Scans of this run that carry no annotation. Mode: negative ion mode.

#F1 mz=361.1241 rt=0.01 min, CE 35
strong (>30%): 61.988
medium (5-30%): 297.111
weak (<5%): 126.958 272.710 328.145 333.310

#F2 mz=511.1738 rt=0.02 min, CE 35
strong (>30%): 102.956 333.072 465.168
medium (5-30%): 84.087 94.032 95.006 257.981 260.010

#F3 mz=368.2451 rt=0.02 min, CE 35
strong (>30%): 224.076 296.096 324.092
medium (5-30%): 110.981 181.034 183.049 199.045 233.813 325.695

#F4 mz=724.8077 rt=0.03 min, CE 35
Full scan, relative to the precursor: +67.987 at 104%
strong (>30%): 104.920 170.048 248.900 316.888 331.865 384.876 452.861 469.144 490.224 587.634

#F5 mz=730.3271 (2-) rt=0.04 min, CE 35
strong (>30%): 173.407
medium (5-30%): 158.975 346.331 357.515 394.411 552.335 594.382 684.430 1138.243 1195.069

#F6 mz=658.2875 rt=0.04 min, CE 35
strong (>30%): 480.296 612.391
medium (5-30%): 95.945 100.933 158.975 264.222 297.259 375.237 397.973 462.286

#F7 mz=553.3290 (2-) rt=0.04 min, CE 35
strong (>30%): 158.975 173.401 173.411
medium (5-30%): 328.416 359.616 399.998 402.978 528.174 666.653 708.594

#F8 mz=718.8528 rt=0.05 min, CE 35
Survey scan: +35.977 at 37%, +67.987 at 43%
strong (>30%): 106.144 171.966 172.155 174.956 211.230 354.936

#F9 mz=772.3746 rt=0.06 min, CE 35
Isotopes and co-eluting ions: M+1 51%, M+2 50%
strong (>30%): 92.010 100.933 122.845 130.141 158.975 195.229 197.141 491.235 523.676 648.362

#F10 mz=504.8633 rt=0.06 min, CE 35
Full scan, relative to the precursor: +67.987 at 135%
strong (>30%): 164.927 165.114 219.272 262.189 283.320 286.059 342.073 392.699

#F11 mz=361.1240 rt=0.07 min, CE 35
strong (>30%): 61.988
medium (5-30%): 64.055
weak (<5%): 84.897 87.050 107.010 154.832 354.681

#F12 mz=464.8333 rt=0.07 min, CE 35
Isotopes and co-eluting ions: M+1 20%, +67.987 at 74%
strong (>30%): 260.872 328.859
medium (5-30%): 80.076 96.990 101.904 161.802 231.879 232.765 396.847

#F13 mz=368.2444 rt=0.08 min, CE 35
strong (>30%): 224.076 296.096 324.092
medium (5-30%): 156.998 181.034 183.049 199.044 258.923 268.066 310.809

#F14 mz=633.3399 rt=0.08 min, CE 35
strong (>30%): 101.104 217.028 286.730 468.470

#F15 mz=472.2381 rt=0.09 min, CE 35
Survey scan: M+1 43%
strong (>30%): 78.103 84.118 121.133 142.040 221.042 389.709 417.019 432.375 451.430

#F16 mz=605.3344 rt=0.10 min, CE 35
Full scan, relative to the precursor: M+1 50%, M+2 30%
strong (>30%): 100.933 158.975
medium (5-30%): 112.985 115.920 116.043 116.057 262.932 270.314 313.336 331.271

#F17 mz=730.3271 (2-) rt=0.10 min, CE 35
strong (>30%): 173.408
medium (5-30%): 150.131 158.975 551.086 552.332 711.505 864.533 1073.734 1287.894 1318.074

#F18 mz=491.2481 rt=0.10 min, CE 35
strong (>30%): 100.933 115.920 158.975
medium (5-30%): 90.932 106.050 123.102 295.311 344.345 437.111 445.352

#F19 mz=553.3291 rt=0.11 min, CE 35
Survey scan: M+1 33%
strong (>30%): 100.933 105.954 106.970 115.920 158.975 166.798 176.207 182.819 357.278 388.974

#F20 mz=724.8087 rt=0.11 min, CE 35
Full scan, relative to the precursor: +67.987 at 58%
strong (>30%): 106.988 112.986 133.063 188.868 248.900 249.971 271.319 520.848 582.892 686.822

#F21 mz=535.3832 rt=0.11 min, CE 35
strong (>30%): 89.024 158.975 195.918 485.005

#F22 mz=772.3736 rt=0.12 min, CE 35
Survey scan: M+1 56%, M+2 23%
strong (>30%): 97.020 100.933 106.954 111.899 115.920 158.974 160.988 749.614
medium (5-30%): 98.055 113.881

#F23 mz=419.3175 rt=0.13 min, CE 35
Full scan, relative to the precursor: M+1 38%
strong (>30%): 89.024 148.956 357.282
medium (5-30%): 104.125 170.198 214.188

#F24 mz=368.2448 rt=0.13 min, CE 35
strong (>30%): 224.076 268.066 296.097 324.092
medium (5-30%): 73.880 98.110 147.179 199.045 284.726 299.912

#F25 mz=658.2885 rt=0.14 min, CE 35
strong (>30%): 480.295 612.391
medium (5-30%): 110.098 191.011 215.139 374.430 375.238 410.782 462.283 589.908

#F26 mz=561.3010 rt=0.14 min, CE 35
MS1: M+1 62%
strong (>30%): 77.920 82.082 112.985 114.874 221.845 401.163

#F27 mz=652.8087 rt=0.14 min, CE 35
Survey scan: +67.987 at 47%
strong (>30%): 90.894 111.079 139.101 198.186 364.233 502.382

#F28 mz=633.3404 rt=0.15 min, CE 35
strong (>30%): 223.105 230.881 345.873 408.673 467.243 616.589

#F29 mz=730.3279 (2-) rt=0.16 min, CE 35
strong (>30%): 173.399 173.409
medium (5-30%): 158.974 552.333 684.431 702.315 944.064 953.715 1011.572 1390.022

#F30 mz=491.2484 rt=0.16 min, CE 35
strong (>30%): 100.933 115.920 158.975
medium (5-30%): 166.202 213.055 277.939 292.153 301.082

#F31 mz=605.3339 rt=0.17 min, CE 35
strong (>30%): 100.933 115.920 158.975 198.797
medium (5-30%): 209.065 372.678

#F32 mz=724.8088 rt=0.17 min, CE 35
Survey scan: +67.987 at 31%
strong (>30%): 112.985 124.008 244.132 248.900 316.950 344.337 384.876 388.670 452.862 701.604

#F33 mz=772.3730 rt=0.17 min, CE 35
strong (>30%): 100.933 115.920 158.974 308.139 359.057 437.033 442.729 492.864 537.776 726.476

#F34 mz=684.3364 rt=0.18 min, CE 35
strong (>30%): 112.985 318.980 479.850 530.291

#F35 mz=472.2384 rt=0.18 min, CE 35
strong (>30%): 147.313 173.405
medium (5-30%): 124.342 147.260 147.287 147.295 147.304 147.324 147.332 415.749

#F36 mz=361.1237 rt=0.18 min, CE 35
strong (>30%): 61.988
medium (5-30%): 74.903 78.102 88.936 124.840 128.958 152.010 153.108 218.275 282.913

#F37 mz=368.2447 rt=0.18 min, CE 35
strong (>30%): 224.076 296.097 324.091
medium (5-30%): 118.849 129.969 191.895 199.045 257.206 265.892 266.013

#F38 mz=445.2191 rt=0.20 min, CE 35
strong (>30%): 68.995 112.985
medium (5-30%): 104.953 191.815
weak (<5%): 69.101 327.973 425.982 427.512

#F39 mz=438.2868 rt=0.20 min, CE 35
strong (>30%): 201.075 217.772 232.249 241.893 371.839 376.425

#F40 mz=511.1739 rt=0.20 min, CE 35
strong (>30%): 102.956 306.917 315.061 333.071 465.168
medium (5-30%): 75.077 79.104 96.013 340.324 489.486

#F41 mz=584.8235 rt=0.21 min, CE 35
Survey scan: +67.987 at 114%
strong (>30%): 79.082 142.997 214.042 244.887 312.874 322.245 512.419

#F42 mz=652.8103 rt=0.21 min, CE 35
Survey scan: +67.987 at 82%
strong (>30%): 107.065 114.132 181.817 331.663 492.276

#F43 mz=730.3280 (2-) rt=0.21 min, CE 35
strong (>30%): 173.408
medium (5-30%): 158.975 201.387 307.267 505.178 542.314 644.700 682.352 684.429 1050.422

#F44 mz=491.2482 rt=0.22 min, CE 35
strong (>30%): 100.933 115.920 158.975
medium (5-30%): 105.940 400.856 481.018

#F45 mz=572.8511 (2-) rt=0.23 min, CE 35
strong (>30%): 173.400 173.410
medium (5-30%): 164.926 174.955 451.080 612.323 798.969 1084.243 1100.938 1127.376

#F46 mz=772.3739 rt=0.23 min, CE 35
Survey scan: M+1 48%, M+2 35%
strong (>30%): 100.933 117.856 141.045 158.974 198.110 237.893 238.871 275.285 463.790 588.195

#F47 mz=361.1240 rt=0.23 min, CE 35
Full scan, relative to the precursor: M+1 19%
strong (>30%): 61.988
medium (5-30%): 106.846 162.967 265.821

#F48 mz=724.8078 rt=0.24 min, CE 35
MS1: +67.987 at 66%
strong (>30%): 101.905 162.127 201.876 221.121 238.081 248.900 316.887 384.874 399.817 452.865

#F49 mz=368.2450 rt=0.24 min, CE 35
strong (>30%): 199.045 224.076 296.096 324.092
medium (5-30%): 62.922 156.998 167.922 204.174 252.152 318.993

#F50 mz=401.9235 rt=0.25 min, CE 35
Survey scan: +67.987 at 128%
strong (>30%): 129.975 149.869 173.401 173.411
medium (5-30%): 69.546 111.660 119.471 160.701 196.713 267.652

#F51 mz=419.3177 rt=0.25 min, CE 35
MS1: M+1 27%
strong (>30%): 89.024 148.956 357.282
medium (5-30%): 142.145 155.818 216.944 272.913 313.182 353.340 359.012

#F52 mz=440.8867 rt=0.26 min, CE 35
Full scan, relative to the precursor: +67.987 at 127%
strong (>30%): 67.049 120.894 134.170 174.955 186.014 304.912

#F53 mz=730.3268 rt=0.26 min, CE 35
strong (>30%): 100.933 115.921 158.976 249.289 458.940 467.947 474.430 552.337 594.384 684.435

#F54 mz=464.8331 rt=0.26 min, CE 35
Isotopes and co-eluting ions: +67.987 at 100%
strong (>30%): 260.872 328.859 396.846
medium (5-30%): 119.027 138.842 229.221 263.848

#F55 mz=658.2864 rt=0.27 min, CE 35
strong (>30%): 480.295 612.392
medium (5-30%): 99.952 100.933 158.975 182.092 202.083 375.238 462.284 633.807

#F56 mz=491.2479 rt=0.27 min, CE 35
strong (>30%): 100.933 115.920 158.975
medium (5-30%): 75.071 82.003 252.298 360.321 380.900 445.349 446.904

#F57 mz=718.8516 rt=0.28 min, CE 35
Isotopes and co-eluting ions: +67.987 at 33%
strong (>30%): 104.951 174.956 266.780 285.332 353.768 446.796 585.590

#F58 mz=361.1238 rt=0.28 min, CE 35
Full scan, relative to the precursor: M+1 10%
strong (>30%): 61.988
medium (5-30%): 115.094 159.082 229.815

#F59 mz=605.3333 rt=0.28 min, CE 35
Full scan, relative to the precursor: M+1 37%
strong (>30%): 100.933 115.920 158.975 199.052 442.967
medium (5-30%): 124.937 162.109 400.768

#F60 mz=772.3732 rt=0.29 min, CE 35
strong (>30%): 100.933 115.920 158.974 181.952 222.051 303.339 329.213 454.908 483.134 654.128

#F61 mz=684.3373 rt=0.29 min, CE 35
strong (>30%): 84.934 86.931 99.886 112.985 119.893 164.918 287.818 343.886 523.086 626.448

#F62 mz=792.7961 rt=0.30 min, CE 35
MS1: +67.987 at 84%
strong (>30%): 111.997 117.046 119.035 121.148 136.000 144.108 176.017 202.148 248.898 334.051

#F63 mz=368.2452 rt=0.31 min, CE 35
strong (>30%): 199.045 224.076 324.092
medium (5-30%): 74.906 180.203 194.158 245.129 268.065 296.097 311.785

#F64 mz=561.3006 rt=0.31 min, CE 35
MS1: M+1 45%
strong (>30%): 74.033 90.961 241.802 272.856 276.778 288.935 380.958 431.871 455.939 459.859

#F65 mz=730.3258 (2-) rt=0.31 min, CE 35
strong (>30%): 173.399 173.409
medium (5-30%): 158.975 340.052 462.283 505.623 552.336 594.381 684.431 1212.987

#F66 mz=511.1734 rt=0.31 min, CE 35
strong (>30%): 102.956 306.917 333.072 374.845 465.169
medium (5-30%): 83.053 167.875 199.979 247.961 484.867

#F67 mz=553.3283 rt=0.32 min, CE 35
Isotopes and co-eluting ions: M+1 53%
strong (>30%): 100.933 106.903 158.975 204.236 232.232 302.914 444.861

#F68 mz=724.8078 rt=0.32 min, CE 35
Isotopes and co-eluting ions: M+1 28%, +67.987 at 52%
strong (>30%): 106.950 107.025 207.883 248.901 248.959 262.003 304.978 316.886 520.847 584.638

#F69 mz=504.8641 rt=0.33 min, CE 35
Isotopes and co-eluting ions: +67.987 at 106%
strong (>30%): 82.117 124.902 141.108 164.926 174.955 188.943 355.337 475.427

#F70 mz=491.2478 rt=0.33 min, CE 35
strong (>30%): 100.933 115.920 158.975
medium (5-30%): 77.926 83.102 154.144 261.189 445.351

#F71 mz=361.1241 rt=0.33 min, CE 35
strong (>30%): 61.988
medium (5-30%): 107.098 255.960 308.049 343.067

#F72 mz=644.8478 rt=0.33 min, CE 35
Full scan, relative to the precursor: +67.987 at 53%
strong (>30%): 85.008 121.913 151.198 174.955 174.987 216.256 220.758 304.912 399.291 450.900

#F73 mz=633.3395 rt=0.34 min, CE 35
strong (>30%): 160.875 176.869 288.811 384.729

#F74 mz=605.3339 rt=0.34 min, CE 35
strong (>30%): 100.933 112.985 115.920 158.975
medium (5-30%): 77.950 124.895 167.071 348.843 367.275 508.453

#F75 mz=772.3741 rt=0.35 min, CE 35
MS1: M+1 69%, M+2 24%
strong (>30%): 100.933 158.974 180.107 256.829 273.871 298.836 329.671 336.093 354.782 404.149

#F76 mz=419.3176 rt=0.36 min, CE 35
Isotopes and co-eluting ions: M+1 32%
strong (>30%): 89.024 357.282
medium (5-30%): 148.949 148.956 187.183 216.879 284.930 364.136 402.889

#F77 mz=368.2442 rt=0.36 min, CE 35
strong (>30%): 199.045 224.076 296.097 324.091
medium (5-30%): 149.949 156.998 162.130 194.812 264.036 317.375

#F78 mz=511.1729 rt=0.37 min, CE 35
strong (>30%): 102.956 112.985 158.974 238.931 333.072 465.168
medium (5-30%): 178.087 183.980 232.215 322.102

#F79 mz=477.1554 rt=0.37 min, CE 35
strong (>30%): 147.311 173.405 477.156
medium (5-30%): 90.923 137.470 147.284 147.292 147.302 147.320 147.330

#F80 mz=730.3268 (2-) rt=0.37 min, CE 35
strong (>30%): 173.401 173.410 684.432
medium (5-30%): 158.974 232.983 439.819 462.284 552.335 594.381 842.270

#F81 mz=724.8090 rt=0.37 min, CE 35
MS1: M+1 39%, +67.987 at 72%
strong (>30%): 106.982 157.891 248.899 316.887 343.154 348.329 384.875 459.146 527.263 602.476

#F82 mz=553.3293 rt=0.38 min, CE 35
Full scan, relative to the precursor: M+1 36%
strong (>30%): 100.933 115.920 158.975
medium (5-30%): 126.945 157.030 224.938 472.786 481.004 528.645

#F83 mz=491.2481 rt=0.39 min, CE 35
strong (>30%): 100.933 115.920 158.975
medium (5-30%): 75.073 90.893 208.813 416.386

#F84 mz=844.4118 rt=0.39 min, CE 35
strong (>30%): 154.036 154.146 180.186 186.775 224.951 228.109 494.242 555.242

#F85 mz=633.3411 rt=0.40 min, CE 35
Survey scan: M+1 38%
strong (>30%): 80.902 86.900 139.972 147.064 560.127

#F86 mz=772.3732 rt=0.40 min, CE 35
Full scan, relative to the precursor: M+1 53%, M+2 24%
strong (>30%): 100.933 158.975 163.977 244.093 277.966 374.259 437.943 462.282 469.733 594.380

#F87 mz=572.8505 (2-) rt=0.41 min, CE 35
strong (>30%): 147.293 147.302 147.312 147.322 147.331 173.402 173.411 526.336 1003.606
medium (5-30%): 884.492

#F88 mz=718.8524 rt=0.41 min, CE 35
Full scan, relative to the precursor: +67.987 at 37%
strong (>30%): 106.990 152.076 174.956 298.016 344.294 438.831

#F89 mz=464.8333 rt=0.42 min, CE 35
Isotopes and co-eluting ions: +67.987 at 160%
strong (>30%): 260.872 328.859
medium (5-30%): 142.890 145.137 260.968 362.964

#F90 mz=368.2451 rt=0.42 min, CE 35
strong (>30%): 224.076 296.097 324.091
medium (5-30%): 155.942 177.890 187.162 190.217 199.044

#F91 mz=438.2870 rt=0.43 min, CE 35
strong (>30%): 70.002 267.169 309.808 324.263 379.305 380.366 405.451

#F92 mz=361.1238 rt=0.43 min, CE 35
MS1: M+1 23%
strong (>30%): 61.988 173.405
medium (5-30%): 152.493 173.413
weak (<5%): 72.187 82.141 88.378 100.858 221.296

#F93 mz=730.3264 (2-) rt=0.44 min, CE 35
strong (>30%): 147.309 147.319 173.405
medium (5-30%): 147.299 147.327 147.337 158.975 552.335 684.431 1328.905

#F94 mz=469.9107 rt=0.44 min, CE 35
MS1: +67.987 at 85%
strong (>30%): 73.949 88.088 129.975 209.080 270.152 277.070 284.140 344.785 441.904

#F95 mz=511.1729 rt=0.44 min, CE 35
strong (>30%): 102.956 333.072 465.168
medium (5-30%): 75.043 91.905 193.117 238.871 239.288 274.822 454.501

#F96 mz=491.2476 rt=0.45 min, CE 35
strong (>30%): 100.933 115.920 158.975
medium (5-30%): 80.109 217.109 421.979 445.352

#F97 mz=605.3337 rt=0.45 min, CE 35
strong (>30%): 100.933 115.920 158.975
medium (5-30%): 481.042 510.713

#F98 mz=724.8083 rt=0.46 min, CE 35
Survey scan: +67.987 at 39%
strong (>30%): 83.118 107.069 120.106 122.133 126.100 162.904 248.900 384.877 485.253

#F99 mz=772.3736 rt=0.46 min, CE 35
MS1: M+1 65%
strong (>30%): 100.933 106.988 115.920 121.843 129.171 158.975 325.221 640.935

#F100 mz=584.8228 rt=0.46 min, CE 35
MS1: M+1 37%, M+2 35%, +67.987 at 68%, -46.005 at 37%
strong (>30%): 77.059 105.087 163.934 244.887 312.873 412.108 542.277

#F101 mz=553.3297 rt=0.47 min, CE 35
strong (>30%): 100.933 104.043 158.975 237.846 262.797 315.961 468.872 477.965

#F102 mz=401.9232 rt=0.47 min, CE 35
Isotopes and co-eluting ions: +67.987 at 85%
strong (>30%): 129.975 173.401 173.411
medium (5-30%): 68.802 90.391 118.348 164.920 208.611 249.643

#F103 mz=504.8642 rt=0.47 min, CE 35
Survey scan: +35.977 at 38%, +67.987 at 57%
strong (>30%): 74.027 88.006 131.053 148.973 164.926 262.258 379.061 381.116 417.124 466.334

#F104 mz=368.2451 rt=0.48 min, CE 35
strong (>30%): 224.076 296.096 324.092
medium (5-30%): 117.043 172.041 234.092 266.014 268.065

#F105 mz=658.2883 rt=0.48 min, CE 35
strong (>30%): 480.295 612.392
medium (5-30%): 158.975 265.022 293.813 308.308 375.238 462.286 611.137 637.347

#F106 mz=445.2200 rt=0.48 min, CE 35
strong (>30%): 68.995 112.985
medium (5-30%): 66.891 103.001 104.018 380.974

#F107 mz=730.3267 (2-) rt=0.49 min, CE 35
strong (>30%): 147.296 147.306 147.315 158.974 173.402 173.411 462.284 552.334 594.381 684.433

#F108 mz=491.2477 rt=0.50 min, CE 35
strong (>30%): 100.933 115.920 158.975
medium (5-30%): 160.917 161.135 164.174 252.747 288.091 303.923 316.174

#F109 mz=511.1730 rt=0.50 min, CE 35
strong (>30%): 102.956 111.884 112.985 223.145 238.869 238.930 244.134 300.708 333.071 465.169

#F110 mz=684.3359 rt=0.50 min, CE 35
strong (>30%): 107.069 112.985 291.083 320.687 387.232 661.138
medium (5-30%): 90.033

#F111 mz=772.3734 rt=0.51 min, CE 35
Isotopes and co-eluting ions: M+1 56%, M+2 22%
strong (>30%): 100.933 158.007 158.974 282.061 343.777 601.055
medium (5-30%): 106.937 121.838 134.824 166.121

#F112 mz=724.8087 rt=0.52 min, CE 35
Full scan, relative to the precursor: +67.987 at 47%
strong (>30%): 97.958 248.900 248.960 314.265 316.887 359.342 372.995 384.874 408.839 452.864

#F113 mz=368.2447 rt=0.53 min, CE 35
strong (>30%): 224.076 296.097 324.092
medium (5-30%): 72.942 181.033 199.045 251.998 254.050 309.892 353.823

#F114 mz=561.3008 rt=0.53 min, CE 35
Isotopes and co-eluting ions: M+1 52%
strong (>30%): 100.943 112.985 174.955 303.307 326.882 366.400 403.088 454.449

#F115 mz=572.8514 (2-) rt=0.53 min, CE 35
strong (>30%): 173.403
medium (5-30%): 164.926 173.412 300.900 332.199 368.891 392.446 398.698 459.776 526.337

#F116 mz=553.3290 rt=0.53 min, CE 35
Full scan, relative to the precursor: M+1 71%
strong (>30%): 100.933 148.982 158.974 160.122 234.269 247.000 251.918 299.891

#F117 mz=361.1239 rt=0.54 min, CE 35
strong (>30%): 61.988 173.405
medium (5-30%): 62.612 132.316 173.399 203.345 288.393
weak (<5%): 61.507 63.213 166.892

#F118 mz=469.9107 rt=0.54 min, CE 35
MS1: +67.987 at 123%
strong (>30%): 129.975 196.227 338.914 401.901
medium (5-30%): 172.021 173.179 199.998

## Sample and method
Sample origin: Homo sapiens
Mass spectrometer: Obitrap ID-X Tribrid
Material: tibial bone
Time: 2-10 days (fresh, pre-placement)
Clinical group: deceased body donor
Decomposition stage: Fresh
Method: HILIC, negative ESI, metabolomics
Title: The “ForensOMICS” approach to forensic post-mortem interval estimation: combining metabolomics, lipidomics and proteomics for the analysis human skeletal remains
